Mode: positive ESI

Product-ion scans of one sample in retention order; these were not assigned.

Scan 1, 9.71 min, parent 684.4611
117.086	19
197.112	14
214.135	14
215.144	16
244.166	14
247.820	20
268.953	26
289.155	16
307.261	14
343.186	16
363.906	15
397.289	15
403.238	19
409.731	16
433.188	19
447.295	30
554.369	22
611.916	13
621.403	27
638.946	14
640.066	20
681.510	26
681.973	19
682.618	14
684.462	100

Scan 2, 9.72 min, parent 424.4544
86.105	3
95.087	3
117.956	2
119.959	3
124.088	2
125.122	4
138.012	2
151.001	3
155.036	2
172.163	2
177.104	3
179.057	2
186.222	3
200.200	8
217.185	3
221.011	2
223.108	3
256.289	2
269.032	3
273.040	2
283.195	3
284.294	5
337.010	4
353.274	3
361.234	3
366.205	2
382.357	3
386.842	3
398.225	3
399.978	2
400.986	2
404.977	2
408.417	3
420.439	2
422.206	2
424.453	100

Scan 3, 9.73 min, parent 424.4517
135.116	3
139.072	3
181.086	3
185.105	4
192.079	3
193.151	3
198.984	3
201.206	3
228.235	3
229.081	2
237.103	4
237.143	3
239.095	3
290.154	3
353.182	2
355.191	3
361.186	5
366.197	2
381.198	2
407.363	2
407.395	4
416.739	4
422.251	3
424.452	100

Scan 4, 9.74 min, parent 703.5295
81.027	71
99.080	37
149.095	47
167.070	46
195.098	46
251.132	35
272.212	35
279.157	36
307.154	35
309.163	32
309.281	46
310.287	39
391.236	32
392.247	54
398.400	43
400.259	35
403.253	100
422.343	33
489.114	32
526.859	42
538.066	33
627.337	39
669.451	40
699.959	39
700.514	33
700.795	83
701.380	39
701.463	51
701.536	78
701.603	47
702.014	90

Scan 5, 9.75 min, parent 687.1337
157.122	3
167.125	3
177.124	4
186.131	4
207.188	2
215.148	6
244.166	3
267.179	4
305.877	2
306.202	2
363.913	3
389.785	2
404.242	2
452.096	2
493.671	2
545.374	3
650.023	3
654.510	3
680.919	2
683.433	3
683.472	5
683.524	3
683.778	3
683.973	2
684.459	24
684.523	4
684.780	3
684.964	37
685.117	3
685.467	15
687.137	100

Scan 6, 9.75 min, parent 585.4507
109.027	4
154.965	5
190.906	4
193.121	4
199.157	7
211.125	5
218.115	5
247.097	4
248.861	5
253.124	4
269.221	5
281.092	5
297.294	7
300.972	6
305.049	4
318.326	4
327.112	7
333.145	7
396.162	4
414.271	6
429.989	5
464.072	4
529.376	8
530.418	5
531.415	5
547.007	7
558.010	8
563.546	7
572.383	5
582.441	4
582.563	5
582.894	8
583.278	5
583.396	8
583.469	7
585.452	100

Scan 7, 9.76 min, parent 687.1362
88.051	2
133.089	2
175.135	3
193.117	2
215.151	2
230.102	3
241.247	2
267.177	2
305.872	2
401.240	3
405.267	2
427.319	2
447.291	2
496.815	2
583.394	3
641.470	2
669.370	2
674.931	2
679.465	3
681.621	2
683.489	3
683.529	4
684.457	25
684.515	3
684.960	16
685.119	5
685.331	5
685.459	12
685.562	5
687.135	100

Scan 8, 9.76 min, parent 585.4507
85.102	4
111.112	3
123.043	4
129.051	4
137.059	4
199.002	4
236.989	4
243.132	4
243.942	4
245.077	4
282.282	3
327.234	3
331.263	3
331.956	4
334.171	4
335.015	4
350.255	4
352.009	4
357.346	4
359.218	3
478.048	3
498.218	3
523.114	3
528.429	4
530.390	3
541.456	3
558.022	3
582.280	6
582.362	4
582.617	3
583.401	6
583.468	3
585.448	100

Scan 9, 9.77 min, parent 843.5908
99.115	7
117.085	6
201.159	7
224.147	6
269.195	6
283.261	11
299.228	6
326.727	7
340.337	8
359.170	6
418.340	6
472.348	6
506.182	6
547.905	6
569.462	6
628.787	6
673.320	6
679.373	6
705.797	7
745.503	7
756.928	6
790.436	7
828.475	10
839.576	8
839.626	16
840.063	7
840.350	7
840.563	21
840.719	12
840.902	10
841.068	15
841.118	8
841.243	23
841.538	10
841.583	26
843.594	100

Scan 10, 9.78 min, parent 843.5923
83.086	3
93.056	4
227.199	3
281.122	3
333.209	3
363.910	3
467.267	3
528.959	3
597.370	3
597.590	4
683.474	3
796.551	3
800.070	3
814.183	3
815.121	3
816.073	3
822.911	3
834.705	3
839.583	4
839.631	5
840.100	3
840.321	5
840.550	6
840.599	7
840.680	4
841.039	4
841.111	4
841.232	6
841.567	13
841.606	10
841.662	4
841.919	5
843.595	100

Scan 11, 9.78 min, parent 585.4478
149.134	6
175.971	6
244.926	5
251.175	8
271.184	4
273.023	4
285.188	7
296.122	7
307.962	6
309.295	8
338.107	4
349.192	4
359.007	5
415.112	4
421.161	4
431.309	6
456.340	5
493.047	6
528.346	5
529.373	5
547.307	4
551.371	8
558.017	20
582.308	8
582.357	8
582.432	11
583.245	4
583.286	4
583.408	5
585.450	100

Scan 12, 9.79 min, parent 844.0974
186.917	3
227.220	2
243.178	4
281.952	3
302.215	2
309.281	3
341.019	2
352.243	2
493.329	2
513.342	2
547.442	3
556.445	2
603.423	3
630.449	2
730.476	3
760.532	3
774.364	2
784.832	2
814.433	2
832.636	3
839.199	4
840.076	5
840.536	3
840.634	5
841.064	4
841.126	8
841.190	3
841.229	3
841.578	11
841.611	10
841.912	4
842.094	7
842.238	2
842.513	3
842.560	3
844.095	100

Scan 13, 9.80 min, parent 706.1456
109.099	8
116.062	7
137.051	11
182.056	7
266.847	9
279.229	7
311.105	7
331.234	14
336.985	8
370.982	7
425.067	7
429.285	8
467.800	8
513.273	9
545.431	7
570.047	8
623.799	7
681.128	7
688.448	12
699.009	7
702.570	10
703.517	87
704.021	100
704.413	7
704.478	12
704.521	38
706.146	23

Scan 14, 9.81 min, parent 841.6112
253.157	41
263.126	39
283.254	45
309.284	48
332.239	40
339.690	36
356.220	34
387.248	66
393.232	39
438.297	47
531.279	37
556.042	35
581.417	39
597.431	35
725.443	39
747.512	34
759.498	52
792.870	45
796.469	53
801.463	43
837.581	100
837.655	45
838.576	86
838.658	72
839.085	37
839.108	54
839.562	80
839.686	76
840.085	43

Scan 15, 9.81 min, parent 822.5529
99.078	100
108.084	54
115.110	78
157.115	46
209.054	46
235.159	46
333.150	57
340.248	42
366.001	57
445.274	46
505.349	60
545.891	57
649.527	45
699.988	63
735.045	52
766.005	58
769.499	46
791.541	45
795.544	40
816.064	86
819.525	62
819.588	69
819.658	55
820.060	48
820.321	51
820.512	49
820.567	85
820.674	71

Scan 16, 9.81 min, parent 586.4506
122.068	17
124.082	15
161.134	15
193.082	15
244.939	11
251.092	19
251.122	15
260.132	20
267.120	15
269.093	13
274.921	21
285.955	15
289.053	16
296.931	17
306.286	13
311.134	12
317.173	15
338.225	19
339.137	14
371.281	19
373.956	17
374.160	17
381.241	11
415.250	11
425.246	11
433.326	11
459.407	21
475.997	11
483.262	11
513.196	13
541.469	16
558.008	27
565.037	18
584.225	11
584.879	37
586.447	100

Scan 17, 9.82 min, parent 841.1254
177.111	35
217.077	60
219.060	33
272.207	35
278.221	33
289.246	32
291.207	46
301.214	56
323.182	30
377.017	31
429.199	40
495.329	35
686.805	42
756.523	36
759.031	31
759.393	35
824.356	32
825.839	38
837.037	38
837.225	30
837.577	31
837.616	46
838.024	60
838.645	52
839.057	39
839.513	50
839.587	100

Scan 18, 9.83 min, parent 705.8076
99.093	6
123.115	8
243.151	6
286.861	9
293.189	6
437.266	7
474.797	6
487.214	6
487.321	6
497.679	6
535.930	6
583.389	6
702.546	12
702.920	6
702.966	6
703.310	5
703.388	10
703.518	96
704.019	100
705.812	31

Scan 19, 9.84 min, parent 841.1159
123.033	30
233.166	33
254.178	31
289.064	30
309.265	32
501.250	32
523.813	30
555.352	34
558.329	28
581.412	60
612.410	29
660.302	31
703.679	34
717.393	30
785.786	29
796.546	46
796.898	31
798.564	29
816.248	35
822.560	36
826.060	29
836.716	31
837.073	48
837.592	48
837.686	43
837.889	30
838.228	31
838.635	52
839.059	33
839.547	100
841.112	100

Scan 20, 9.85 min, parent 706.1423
81.035	5
87.044	9
111.114	5
147.120	5
154.135	6
278.929	6
293.189	5
306.208	6
365.747	5
387.228	5
415.932	5
421.945	5
512.679	5
599.386	6
679.944	5
686.794	5
703.339	5
703.397	6
703.514	57
704.017	65
704.161	7
704.505	39
706.152	100

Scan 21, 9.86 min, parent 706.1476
118.097	11
243.098	8
247.836	8
278.932	9
286.846	9
293.191	10
336.729	9
341.094	10
362.247	15
383.249	11
383.942	9
397.250	10
401.040	10
515.284	12
516.848	9
546.369	8
613.894	9
639.503	8
669.428	14
702.451	9
702.558	11
703.519	100
704.020	92
704.522	62
706.138	68

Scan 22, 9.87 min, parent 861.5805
123.043	9
162.978	9
163.063	7
166.122	7
211.096	8
233.165	7
240.173	11
271.152	7
309.283	20
339.088	8
343.210	7
352.192	7
357.039	7
379.033	7
380.350	9
394.144	9
455.121	8
521.402	8
581.345	12
684.912	7
713.066	11
713.434	7
771.033	7
775.560	8
779.007	8
782.792	12
819.431	10
826.544	10
827.545	7
827.990	10
834.572	8
857.589	8
858.242	8
858.578	15
859.595	19
861.570	100

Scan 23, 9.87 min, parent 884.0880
89.045	9
101.070	11
185.111	9
309.278	18
333.201	9
361.208	9
413.928	8
465.326	10
475.248	10
485.295	9
527.014	10
599.433	13
604.380	11
613.042	11
613.415	13
627.379	10
641.508	9
739.999	11
742.483	9
744.001	10
744.504	15
803.028	9
805.025	28
805.545	26
831.908	9
832.237	12
842.530	9
855.332	9
879.713	10
880.251	9
880.602	13
880.660	13
881.684	9
882.114	22
882.364	12
884.094	100

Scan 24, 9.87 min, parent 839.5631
101.070	22
213.167	20
249.156	21
272.189	20
330.231	26
335.296	23
345.715	21
352.024	20
439.306	26
527.370	20
581.409	28
581.913	20
583.909	23
601.421	20
677.014	23
711.549	20
714.776	25
805.037	24
810.982	28
835.562	35
836.064	25
836.548	30
836.605	47
837.057	24
837.599	33
837.655	51
837.846	27
838.035	25
839.551	100

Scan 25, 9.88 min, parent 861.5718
181.119	4
261.128	4
267.160	5
283.254	6
285.853	5
301.218	5
307.153	4
309.281	11
336.731	5
445.263	5
506.678	5
677.877	4
761.953	5
776.561	5
781.027	4
782.538	9
788.739	4
796.375	5
807.134	5
852.440	5
857.202	5
857.550	6
857.643	6
857.692	7
858.084	7
858.457	8
858.579	8
858.689	4
859.084	14
859.583	9
859.613	9
861.573	100

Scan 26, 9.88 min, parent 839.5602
109.101	6
196.024	6
251.117	6
301.725	6
309.279	23
310.321	7
366.319	6
410.265	6
465.300	6
485.355	6
498.355	6
581.390	10
704.258	7
740.485	7
749.480	6
759.006	10
787.539	7
805.041	13
835.550	6
835.594	9
836.051	14
836.264	7
836.556	13
836.873	9
837.075	9
837.418	6
837.565	16
837.626	10
837.657	16
839.559	100

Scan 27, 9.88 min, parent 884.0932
101.069	11
125.095	11
217.102	17
251.817	17
263.158	14
281.056	12
309.281	23
385.259	14
457.280	11
598.419	13
599.424	19
629.401	16
633.462	15
707.580	11
770.468	11
803.040	13
804.461	14
804.541	16
805.047	26
805.516	12
817.507	13
819.072	14
828.550	12
839.022	11
859.946	11
862.063	11
869.614	30
873.866	11
880.069	17
880.558	26
880.686	44
881.607	25
881.685	26
882.096	16
882.580	13
884.096	100

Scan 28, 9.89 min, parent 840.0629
115.111	10
173.077	6
173.154	8
210.083	7
272.201	8
283.254	7
301.218	7
333.164	6
495.328	10
581.408	8
640.948	8
680.448	6
742.130	7
754.556	8
758.492	9
760.536	7
761.014	8
779.689	6
804.288	7
826.091	6
836.557	11
837.084	10
837.307	13
837.442	9
837.602	13
837.647	15
838.074	7
838.562	7
840.057	100

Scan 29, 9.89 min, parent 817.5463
81.029	7
165.052	7
165.124	8
173.154	13
181.094	8
227.126	7
242.189	9
248.157	10
273.204	8
309.282	20
329.205	7
456.819	9
467.309	14
468.301	8
551.378	8
603.403	7
651.396	9
677.937	8
710.433	8
756.587	7
797.064	7
807.058	8
812.526	7
813.526	8
814.050	10
814.562	36
814.861	11
815.071	13
815.192	9
815.525	11
815.588	8
815.880	7
817.549	100

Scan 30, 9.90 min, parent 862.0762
136.054	5
228.816	5
231.196	4
239.142	4
273.196	6
286.168	5
309.275	15
329.197	6
375.205	5
387.239	5
421.311	5
425.238	4
516.274	4
545.448	6
554.376	6
558.388	4
574.160	7
581.394	5
656.259	6
687.492	5
722.540	4
736.468	5
781.055	4
781.479	4
782.554	7
783.029	9
787.542	6
828.597	5
835.573	8
839.010	6
854.613	6
858.684	5
858.877	11
859.056	6
859.586	9
862.074	100

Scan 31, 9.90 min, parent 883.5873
215.148	12
217.101	11
241.156	11
265.110	15
275.278	12
283.167	11
283.262	11
309.284	23
387.266	10
397.236	10
513.310	11
577.367	12
599.275	10
611.374	10
666.060	10
795.550	13
796.061	9
798.576	10
802.506	11
803.031	14
804.547	21
805.076	14
806.037	10
823.239	11
823.562	19
852.586	10
861.988	10
862.646	18
863.432	12
871.559	10
879.575	25
879.659	21
880.663	11
881.380	15
881.668	25
883.588	100

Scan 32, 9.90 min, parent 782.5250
137.107	9
164.111	6
217.100	8
263.174	6
269.137	8
292.175	8
328.265	7
379.775	6
385.265	7
395.262	7
409.268	6
435.275	8
445.815	8
471.296	7
495.343	10
554.366	7
557.196	8
570.709	8
583.396	6
641.438	7
648.398	6
668.939	9
676.471	7
690.954	6
707.683	7
739.041	8
767.674	6
772.047	6
778.528	7
779.533	14
779.577	10
779.819	10
780.523	26
780.623	9
781.004	15
782.532	100

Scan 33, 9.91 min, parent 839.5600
101.093	3
157.116	3
163.115	3
173.068	6
215.161	3
243.176	3
244.182	4
283.259	4
309.281	15
310.290	4
331.198	4
448.283	6
532.699	4
555.374	5
584.926	4
739.649	3
754.545	4
760.518	11
760.992	5
804.547	5
805.068	3
835.507	5
835.547	8
835.644	6
836.042	9
836.534	5
836.599	7
837.095	7
837.569	11
837.627	13
837.699	5
839.562	100

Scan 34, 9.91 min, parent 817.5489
101.093	6
125.019	6
191.144	6
215.154	6
283.264	11
302.698	6
305.871	12
309.279	14
383.247	6
389.279	7
487.828	8
501.276	7
505.335	12
516.395	6
563.404	6
612.413	7
613.903	6
670.960	7
698.071	8
728.984	8
758.992	12
797.472	7
813.568	14
814.013	8
814.054	7
814.537	6
815.064	12
815.329	8
815.565	18
815.629	17
815.964	6
817.542	100

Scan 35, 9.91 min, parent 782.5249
115.066	6
117.095	10
156.950	5
178.116	6
197.055	5
283.271	10
283.303	5
305.878	6
309.278	22
310.286	8
324.979	5
469.326	5
495.270	8
505.380	6
512.336	6
567.331	5
577.071	5
613.912	5
617.272	9
656.870	6
700.140	6
750.536	7
751.014	5
762.454	9
778.578	5
779.357	11
779.465	5
779.505	6
780.543	17
780.799	8
782.531	100

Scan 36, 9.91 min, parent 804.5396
133.070	9
175.131	10
186.123	8
235.138	8
261.132	7
267.118	7
283.260	13
297.131	15
309.280	16
325.270	8
331.244	10
339.090	13
467.798	7
513.697	7
554.384	11
682.021	7
691.438	7
695.017	7
726.515	10
753.131	7
769.014	8
793.574	7
800.437	9
800.554	8
801.507	9
801.622	11
802.058	18
802.520	23
802.563	12
802.637	7
802.895	8
803.004	10
804.536	100

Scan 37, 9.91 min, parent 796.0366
116.078	6
165.054	6
217.125	6
253.143	6
263.173	6
273.201	7
299.691	6
309.277	14
310.282	8
311.289	6
314.964	7
327.191	8
349.182	6
403.019	6
495.825	6
515.397	9
539.363	6
609.753	6
625.310	7
628.377	6
682.192	5
706.845	6
725.513	6
729.496	6
738.511	7
748.847	6
784.058	5
792.047	13
792.545	15
793.063	14
793.585	15
796.039	100

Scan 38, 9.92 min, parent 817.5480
117.092	5
173.116	3
215.162	3
233.176	3
252.132	3
283.124	2
283.265	5
306.212	3
309.283	15
325.218	4
385.218	3
389.254	3
415.936	3
505.331	4
727.502	3
783.021	6
783.529	3
791.538	3
795.508	3
795.555	3
813.534	3
813.637	3
814.056	4
814.534	4
814.579	4
815.062	10
815.246	4
815.565	10
817.548	100

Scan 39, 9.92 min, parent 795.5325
123.050	5
140.089	5
235.129	4
283.257	5
301.175	6
309.271	8
309.299	4
310.281	7
311.296	4
365.156	4
379.177	4
379.220	5
387.401	4
443.012	4
473.314	6
537.357	5
548.336	5
551.038	6
551.387	5
670.953	6
706.150	5
739.002	7
758.542	7
770.021	6
775.906	7
782.474	5
784.052	4
792.020	12
792.161	5
793.054	13
793.133	6
793.584	7
795.533	100

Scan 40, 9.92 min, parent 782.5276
119.076	5
131.067	5
186.127	6
211.125	5
215.145	5
273.140	4
279.124	4
283.260	13
299.098	4
309.282	15
310.289	4
322.164	4
325.163	4
331.210	6
429.276	4
481.291	4
511.847	4
525.857	8
549.369	5
565.346	4
708.714	4
711.494	5
738.495	4
747.490	5
751.514	4
772.025	4
778.505	7
778.550	7
779.643	6
780.537	14
780.802	6
780.994	7
782.528	100
